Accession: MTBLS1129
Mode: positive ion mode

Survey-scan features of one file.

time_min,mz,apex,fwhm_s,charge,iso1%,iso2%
6.48,364.261,9.9e3,4,1,24,-
6.48,770.963,9.2e3,3,2,81,-
6.48,759.973,6.5e3,4,2,82,-
6.48,247.630,5.9e3,5,-,-,-
6.48,395.252,4.6e3,4,-,-,-
6.48,451.212,4.6e3,4,-,-,-
6.48,728.935,4.4e3,4,2,92,-
6.48,417.236,1.5e4,4,1,21,-
6.48,736.917,1.0e4,3,2,73,-
6.48,439.896,7.9e3,2,-,-,-
6.48,875.588,7.1e3,3,1,46,-
6.48,251.149,6.8e3,4,-,-,-
6.48,507.287,6.5e3,4,-,-,-
6.48,230.638,5.8e3,4,2,40,-
6.48,998.091,4.6e3,3,1,32,-
6.48,591.334,4.2e3,6,-,-,-
6.48,479.760,3.8e3,2,-,-,-
6.49,456.220,2.3e4,4,-,-,-
6.49,913.531,2.1e4,3,1,38,11
6.49,474.229,1.5e4,4,-,-,-
6.49,518.778,1.1e4,3,-,-,-
6.49,510.287,1.0e4,3,2,58,-
6.49,177.956,8.8e3,7,-,-,-
6.49,479.294,8.1e3,3,-,-,-
6.49,372.346,8.0e3,4,1,23,-
6.49,257.598,6.8e3,3,-,-,-
6.49,521.830,5.2e3,3,-,-,-
6.49,583.446,3.9e3,3,-,-,-
6.49,494.219,7.8e3,3,1,31,44
6.49,257.601,6.9e3,3,-,-,-
6.49,780.996,6.7e3,3,2,91,-
6.49,476.746,6.1e3,3,-,-,-
6.49,749.954,4.3e3,2,2,76,-
6.50,480.741,3.2e4,3,-,-,-
6.50,260.658,1.8e4,5,2,26,-
6.50,522.253,1.7e4,5,-,-,-
6.50,506.280,1.3e4,5,-,-,-
6.50,497.259,7.6e3,2,-,-,-
6.50,539.241,6.3e3,3,-,-,-
6.50,531.315,6.0e3,3,-,-,-
6.50,480.853,6.6e3,2,-,-,-
6.51,321.212,1.5e4,1,-,-,-
6.51,198.941,1.2e4,1,-,-,-
6.51,151.035,6.2e3,11,-,-,-
6.52,564.298,2.5e4,3,1,24,-
6.52,530.322,1.0e4,3,-,-,-
6.52,301.624,8.4e3,4,-,-,-
6.52,268.656,7.0e3,2,2,26,-
6.52,630.318,4.1e3,3,-,-,-
6.52,594.353,2.2e4,3,1,27,-
6.52,443.251,8.9e3,3,-,-,-
6.52,562.243,7.6e3,6,-,-,-
6.52,448.340,4.6e3,4,-,-,-
6.52,587.301,4.0e3,3,-,-,-
6.53,581.305,1.8e4,5,1,22,-
6.53,305.662,8.9e3,4,2,39,-
6.53,563.300,6.3e3,5,-,-,-
6.53,548.373,6.2e3,3,-,-,-
6.53,300.991,7.7e3,6,-,-,-
6.53,319.136,5.8e3,6,2,30,-
6.53,400.304,5.1e3,20,-,-,-
6.53,105.109,4.8e3,18,-,-,-
6.53,363.319,4.1e3,4,-,-,-
6.54,637.267,1.1e4,6,1,26,-
6.54,621.296,9.8e3,5,-,-,-
6.54,468.309,1.0e4,5,1,21,-
6.54,494.318,5.7e3,13,-,-,-
6.55,518.256,2.3e4,3,1,22,-
6.55,258.130,3.8e3,10,-,-,-
6.55,533.388,1.0e4,32,-,-,-
6.55,274.656,8.7e3,3,2,28,-
6.55,255.942,8.3e3,2,-,-,-
6.56,361.234,1.9e4,31,-,-,-
6.56,406.272,1.1e4,4,1,18,-
6.56,399.175,6.6e3,4,1,19,-
6.56,301.140,5.6e3,5,-,-,-
6.56,411.093,9.8e3,3,1,32,21
6.56,790.554,7.3e3,5,1,40,-
6.57,574.313,6.5e3,4,1,26,-
6.57,81.520,1.9e4,50,-,-,-
6.59,239.966,6.2e3,4,-,-,-
6.59,746.523,6.2e3,4,-,-,-
6.60,342.335,1.2e4,3,1,21,-
6.60,702.501,1.0e4,3,1,36,-
6.60,512.307,8.9e3,3,2,54,-
6.61,452.374,3.2e4,3,1,26,5
6.61,427.304,5.4e3,43,-,-,-
6.62,292.300,1.4e4,4,1,21,-
6.62,658.476,1.3e4,3,1,29,7
6.62,483.289,1.3e4,3,2,56,-
6.62,443.251,9.2e3,4,-,-,-
6.62,326.379,5.4e3,3,1,23,-
6.62,445.335,3.8e3,20,-,-,-
6.62,464.703,2.5e4,3,1,6,-
6.62,482.234,1.5e4,4,-,-,-
6.62,243.644,9.7e3,4,2,40,-
6.62,520.233,7.3e3,5,1,42,47
6.62,441.208,7.2e3,4,1,18,-
6.62,464.818,6.3e3,2,-,-,-
6.62,310.309,5.6e3,5,1,25,-
6.63,530.358,1.5e4,3,1,24,-
6.63,565.253,8.2e3,5,1,23,-
6.63,446.302,4.3e3,4,1,26,-
6.63,504.311,4.2e3,2,2,62,-
6.63,528.341,3.0e4,3,1,25,-
6.63,525.310,6.8e3,3,-,-,-
6.64,614.447,1.1e4,3,1,29,-
6.64,293.662,3.1e4,3,2,29,-
6.64,272.659,2.1e4,4,2,34,-
6.64,273.663,1.1e4,4,2,35,-
6.64,780.515,5.6e3,3,-,-,-
6.65,414.357,1.5e4,3,1,24,-
6.65,440.411,7.6e3,3,1,32,-
6.65,632.323,7.3e3,4,1,31,-
6.65,590.313,5.0e3,3,-,-,-
6.65,490.289,7.4e3,3,1,28,-
6.65,253.629,6.1e3,3,2,32,-
6.66,239.966,7.1e3,3,-,-,-
6.66,253.633,7.0e3,3,2,28,-
6.66,125.087,3.9e3,3,-,-,-
6.66,297.240,3.8e3,7,-,-,-
6.67,736.483,7.8e3,4,1,36,-
6.68,274.656,3.1e4,3,-,-,-
6.68,510.585,7.4e3,2,-,-,-
6.68,272.933,5.2e3,13,-,-,-
6.68,316.631,4.6e3,4,-,-,-
6.68,526.395,4.2e3,3,1,22,-
6.68,594.305,1.0e4,3,1,29,-
6.68,239.969,6.7e3,2,-,-,-
6.68,283.661,5.4e3,4,-,-,-
6.69,594.310,1.0e4,3,1,30,-
6.69,309.278,6.7e3,3,-,-,-
6.70,255.945,1.0e4,22,-,-,-
6.70,692.459,7.6e3,4,1,38,-
6.70,349.294,7.7e3,4,-,-,-
6.70,330.245,4.3e3,5,-,-,-
6.71,305.269,3.3e4,3,1,16,6
6.71,371.275,1.4e4,4,1,24,-
6.71,151.096,6.9e3,3,-,-,-
6.71,343.224,6.6e3,4,1,26,-
6.71,217.104,4.8e3,2,-,-,-
6.72,350.325,1.8e4,4,1,19,-
6.72,345.195,4.2e3,4,1,23,-
6.72,251.636,2.1e4,4,-,-,-
6.72,267.250,4.1e3,4,-,-,-
6.73,228.233,1.8e4,4,-,-,-
6.73,464.536,1.6e4,4,-,-,-
6.73,143.996,1.6e4,31,-,-,-
6.73,648.432,6.4e3,4,1,35,-
6.73,678.477,4.2e3,5,-,-,-
6.74,272.659,4.5e3,5,2,39,-
6.74,490.258,3.8e3,3,-,-,-
6.74,474.297,5.9e3,5,-,-,-
6.74,245.635,4.4e3,4,2,36,-
6.75,634.452,5.8e3,5,1,34,-
6.75,542.441,4.1e3,3,1,34,-
6.75,494.359,1.1e4,2,-,-,-
6.75,538.345,4.6e3,11,1,19,-
6.76,239.966,7.3e3,12,1,22,-
6.77,590.426,6.3e3,5,1,31,-
6.77,426.357,4.5e3,4,-,-,-
6.77,604.405,5.6e3,4,1,37,-
6.78,272.933,5.8e3,16,-,-,-
6.79,494.323,1.3e4,4,1,22,-
6.79,184.002,7.8e3,29,-,-,-
6.79,125.086,4.7e3,7,-,-,-
6.79,546.400,6.8e3,5,1,28,-
6.79,313.272,5.9e3,7,1,25,-
6.79,677.341,5.4e3,3,1,37,22
6.80,490.329,3.5e4,3,1,22,4
6.80,355.282,5.7e3,4,1,34,-
6.80,507.270,4.0e3,5,-,-,-
6.80,558.352,3.9e3,4,-,-,-
6.80,536.370,3.7e4,4,-,-,-
6.80,394.271,3.2e4,3,1,24,3
6.80,128.019,8.4e3,31,-,-,-
6.80,372.288,6.8e3,3,1,23,-
6.80,287.662,6.2e3,4,2,29,-
6.80,560.380,4.9e3,5,1,29,-
6.80,534.390,4.0e3,5,1,22,-
6.81,167.011,1.2e4,31,-,-,-
6.81,537.348,9.6e3,3,-,-,-
6.81,502.373,4.6e3,5,1,26,-
6.83,142.976,1.8e4,31,-,-,-
6.83,463.302,4.2e3,5,-,-,-
6.83,603.529,4.0e3,3,-,-,-
6.83,419.270,6.6e3,6,1,23,-
6.83,375.249,6.1e3,8,1,19,-
6.84,110.008,1.0e4,31,-,-,-
6.85,474.297,7.9e3,4,-,-,-
6.86,245.635,7.1e3,3,-,-,-
6.86,516.354,4.6e3,5,1,25,-
6.86,574.388,1.2e4,3,1,30,-
6.87,360.361,1.1e4,3,1,23,-
6.87,494.362,1.1e4,3,1,24,-
6.87,324.290,9.1e3,3,1,22,-
6.87,346.269,8.8e3,3,1,21,-
6.87,370.269,4.2e3,4,-,-,-
6.88,504.307,1.4e4,4,1,24,-
6.88,428.585,1.2e4,2,-,-,-
6.88,450.354,9.8e3,2,1,26,-
6.88,260.638,9.0e3,3,-,-,-
6.89,520.275,7.4e3,4,-,-,-
6.89,115.963,5.4e3,62,-,-,-
6.89,330.244,5.8e3,4,-,-,-
6.89,125.087,5.0e3,3,-,-,-
6.89,285.241,4.9e3,4,-,-,-
6.89,431.254,3.9e3,7,1,29,-
6.90,281.662,2.0e4,3,2,31,-
6.91,546.353,2.8e4,3,1,25,6
6.91,490.330,9.3e3,5,1,25,-
6.91,608.324,8.3e3,3,1,38,-
6.94,158.027,2.0e4,89,-,-,-
6.94,239.966,7.1e3,4,-,-,-
6.94,625.392,5.5e3,30,-,-,-
6.96,312.362,7.0e3,3,1,24,-
6.96,217.104,6.3e3,3,-,-,-
6.96,255.942,8.2e3,4,-,-,-
6.96,217.101,5.8e3,7,-,-,-
6.97,478.327,9.6e3,4,1,24,-
6.97,273.914,4.2e3,19,-,-,-
6.97,309.203,9.8e3,3,1,17,-
6.97,400.380,9.2e3,3,1,28,-
6.97,134.116,7.8e3,31,-,-,-
6.97,225.911,7.7e3,25,-,-,-
6.97,413.266,4.5e3,15,-,-,-
6.97,450.291,4.3e3,14,-,-,-
6.98,297.240,4.9e3,4,1,20,-
6.98,627.535,5.8e3,30,1,43,-
6.99,337.104,4.5e3,28,-,-,-
7.00,387.206,1.6e4,3,1,21,-
7.00,191.616,5.2e3,3,-,-,-
7.00,441.187,5.0e3,3,1,23,-
7.00,285.241,2.4e4,3,1,18,-
7.00,171.103,4.2e3,4,-,-,-
7.01,198.941,1.1e4,2,-,-,-
7.01,338.344,8.4e3,1,-,-,-
7.01,101.950,8.0e3,1,-,-,-
7.01,231.909,8.0e3,1,-,-,-
7.02,566.275,2.7e4,3,1,27,-
7.02,782.565,1.7e4,2,1,28,-
7.02,780.551,1.2e4,3,1,39,-
7.02,808.582,9.5e3,2,1,38,-
7.02,550.387,8.5e3,4,1,31,-
7.02,572.370,7.8e3,2,1,30,-
7.02,448.288,6.6e3,3,-,-,-
7.02,725.553,6.5e3,2,1,31,-
7.02,754.539,4.8e3,4,1,37,-
7.02,579.270,4.6e3,4,-,-,-
7.02,832.579,4.1e3,3,-,-,-
7.02,605.249,3.9e3,4,-,-,-
7.02,538.243,2.7e4,4,1,23,40
7.02,480.404,1.3e4,2,1,30,-
7.02,411.761,8.9e3,3,2,42,-
7.02,583.267,7.0e3,3,1,24,-
7.02,520.770,6.9e3,3,1,16,-
7.02,302.615,6.0e3,4,-,-,-
7.02,494.317,5.3e3,23,-,-,-
7.02,512.281,5.1e3,3,2,69,-
7.03,310.309,2.2e4,3,1,20,-
7.03,518.254,1.4e4,4,-,-,-
7.03,504.533,1.3e4,3,-,-,-
7.03,273.163,1.0e4,4,-,-,-
7.03,483.945,9.3e3,2,-,-,-
7.03,500.244,8.7e3,4,-,-,-
7.03,529.254,5.4e3,3,2,51,-
7.03,279.612,4.4e3,4,-,-,-
7.03,760.926,4.3e3,3,2,79,-
7.03,482.835,3.8e4,3,1,45,-
7.03,461.263,2.4e4,4,1,21,8
7.03,963.639,1.6e4,3,1,46,13
7.03,985.608,7.9e3,3,1,51,26
7.03,290.139,7.0e3,4,-,-,-
7.03,421.269,5.5e3,4,1,24,-
7.03,464.534,5.4e3,2,-,-,-
7.03,270.144,5.4e3,4,-,-,-
7.03,493.811,4.9e3,3,1,24,-
7.03,432.785,4.9e3,3,2,49,-
7.03,271.980,4.1e3,3,-,-,-
7.04,500.801,5.1e3,4,-,-,-
7.04,781.948,5.0e3,3,2,90,-
7.05,514.331,1.8e4,3,2,66,-
7.05,531.309,1.1e4,3,2,56,-
7.05,273.670,7.3e3,3,-,-,-
7.05,761.588,4.9e3,21,-,-,-
7.05,541.295,1.1e4,3,2,54,-
7.05,294.185,1.1e4,4,2,47,-
7.05,794.990,5.7e3,3,2,74,-
7.05,177.957,4.5e3,5,-,-,-
7.05,445.794,4.3e3,3,2,55,-
7.06,546.774,3.3e4,3,-,-,-
7.06,530.378,2.6e4,4,-,-,-
7.06,627.470,2.3e4,2,1,27,-
7.06,526.173,1.8e4,3,-,-,-
7.06,184.072,1.1e4,4,-,-,-
7.06,808.027,1.0e4,3,2,93,-
7.06,528.918,7.0e3,2,-,-,-
7.06,291.646,5.7e3,4,1,25,-
7.06,290.665,3.4e4,3,2,30,-
7.06,552.331,1.8e4,3,2,40,-
7.06,805.026,1.6e4,2,2,87,-
7.06,535.357,1.4e4,3,2,91,-
7.06,554.333,1.4e4,3,2,59,-
7.06,592.346,1.4e4,4,1,35,19
7.06,294.189,1.2e4,4,-,-,-
7.06,303.193,9.3e3,4,2,38,-
7.06,311.162,8.8e3,4,2,34,-
7.06,370.365,7.4e3,4,1,22,-
7.06,630.303,7.1e3,4,-,-,-
7.06,546.899,5.8e3,3,-,-,-
7.06,839.520,4.8e3,3,2,84,-
7.06,375.218,4.4e3,3,-,-,-
7.06,312.160,4.2e3,5,-,-,-
7.07,631.329,2.6e4,4,1,23,5
7.07,323.638,2.1e4,4,2,28,-
7.07,625.313,2.1e4,4,-,-,-
7.07,646.278,1.7e4,4,1,48,23
7.07,626.303,1.2e4,4,1,22,-
7.07,614.335,1.1e4,4,-,-,-
7.07,332.626,9.1e3,5,2,34,-
7.07,283.175,6.0e3,3,-,-,-
7.07,585.830,4.8e3,3,2,49,-
7.07,571.301,4.3e3,3,2,65,-
7.07,315.649,8.1e3,4,2,42,-
7.07,333.625,4.5e3,4,2,34,-
7.08,600.402,1.1e4,3,1,28,-
7.08,475.280,6.0e3,10,-,-,-
7.08,735.418,6.0e3,3,1,39,-
7.08,610.330,4.5e3,5,-,-,-
7.08,761.581,4.2e3,2,-,-,-
7.09,355.282,5.8e3,4,-,-,-
7.09,468.442,4.1e3,3,-,-,-
7.10,184.002,5.2e3,21,-,-,-
7.12,367.319,6.0e3,4,1,24,-
7.13,530.321,1.6e4,3,1,23,-
7.13,273.646,7.1e3,3,-,-,-
7.13,490.329,5.8e3,4,1,23,-
7.13,297.239,5.0e3,4,-,-,-
7.13,503.242,3.9e3,3,-,-,-
7.14,221.120,1.3e4,3,2,27,-
7.15,487.236,8.3e3,3,1,38,-
7.15,397.242,5.5e3,3,1,30,-
7.15,441.237,5.5e3,3,1,29,16
7.15,367.199,5.1e3,3,-,-,-
7.15,458.802,4.8e3,3,2,51,-
7.15,472.362,4.2e3,8,-,-,-
7.15,413.221,3.5e4,3,1,19,5
7.15,294.672,2.9e4,4,2,31,-
7.15,311.257,2.8e4,3,1,19,-
7.15,329.268,2.0e4,3,1,19,-
7.15,184.111,1.9e4,3,2,21,-
7.15,237.222,1.9e4,4,-,-,-
7.15,550.626,1.5e4,3,-,-,-
7.15,634.339,1.1e4,4,1,33,8
7.15,219.210,8.4e3,3,1,19,-
7.15,485.261,6.1e3,6,1,21,-
7.15,430.210,5.6e3,3,1,16,-
7.15,334.204,4.2e3,4,1,22,-
7.16,351.250,9.7e3,3,1,20,-
7.16,450.316,5.3e3,3,1,30,-
7.16,344.260,4.9e3,6,1,22,-
7.17,437.190,4.0e3,8,-,-,-
7.17,229.139,4.0e3,30,-,-,-
7.18,488.358,2.4e4,8,-,-,-
7.18,217.104,6.0e3,10,-,-,-
7.18,261.130,4.6e3,7,-,-,-
7.20,165.988,8.0e3,63,-,-,-
7.20,471.139,4.8e3,3,1,24,-
7.20,526.314,2.3e4,10,1,26,-
7.20,409.165,7.8e3,3,-,-,-
7.20,357.142,4.8e3,4,-,-,-
7.21,359.150,2.4e4,3,1,22,-
7.21,325.201,1.3e4,3,1,36,24
7.21,347.195,7.1e3,3,1,18,-
7.21,285.221,1.6e4,3,1,20,-
7.21,197.172,1.6e4,49,-,-,-
7.21,267.210,5.3e3,3,-,-,-
7.22,751.394,9.2e3,3,1,41,14
7.22,548.295,5.6e3,12,-,-,-
7.22,422.728,3.9e3,3,-,-,-
7.22,461.234,2.2e4,3,1,20,-
7.22,485.302,1.5e4,3,2,53,-
7.22,300.288,9.0e3,3,1,16,-
7.22,725.556,7.1e3,3,1,42,-
7.22,392.292,5.0e3,2,-,-,-
7.22,832.581,4.6e3,4,1,39,-
7.23,294.315,2.8e4,3,1,19,-
7.23,337.274,2.3e4,3,1,21,-
7.23,466.832,2.0e4,3,1,24,-
7.23,522.248,1.7e4,4,1,27,39
7.23,445.269,1.6e4,4,1,22,-
7.23,263.237,1.5e4,4,1,21,-
7.23,312.326,8.6e3,3,1,20,-
7.23,534.302,7.6e3,4,1,33,-
7.23,448.316,6.8e3,4,-,-,-
7.23,567.270,6.1e3,4,-,-,-
7.23,429.779,5.7e3,3,2,45,-
7.23,377.265,5.3e3,3,1,26,-
7.23,261.646,4.9e3,4,2,30,-
7.23,969.593,4.9e3,2,1,48,18
